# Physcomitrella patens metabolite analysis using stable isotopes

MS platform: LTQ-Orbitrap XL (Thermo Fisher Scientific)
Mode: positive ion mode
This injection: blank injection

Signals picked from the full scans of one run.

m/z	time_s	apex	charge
221.121	923	9.6e3	-
197.045	926	6.0e3	-
161.469	926	3.0e3	-
303.884	929	1.0e4	-
149.956	929	7.3e3	-
242.035	929	5.2e3	-
209.138	929	3.1e3	-
232.966	929	2.7e3	-
122.964	934	1.7e4	-
481.204	934	1.6e4	-
398.166	934	7.2e3	-
152.128	937	1.4e4	-
117.091	937	1.1e4	-
157.084	937	3.4e3	-
519.193	939	3.0e3	-
392.095	942	1.8e4	-
415.171	942	9.9e3	-
383.155	942	8.4e3	-
480.171	942	8.3e3	-
233.033	942	6.0e3	-
423.025	942	4.6e3	-
100.076	945	8.8e3	-
112.018	947	2.0e4	-
303.884	947	6.4e3	-
228.986	947	5.0e3	-
171.101	950	3.7e3	-
110.522	952	9.1e3	-
348.347	952	3.2e3	-
213.160	952	3.1e3	-
207.985	955	3.9e3	-
579.027	958	2.7e3	-
305.160	960	3.6e3	-
117.091	965	2.3e4	-
407.156	965	1.1e4	-
510.194	968	2.3e4	1
157.084	968	7.4e3	-
234.019	968	3.6e3	-
115.527	968	3.2e3	-
235.026	968	3.1e3	-
136.105	968	3.1e3	-
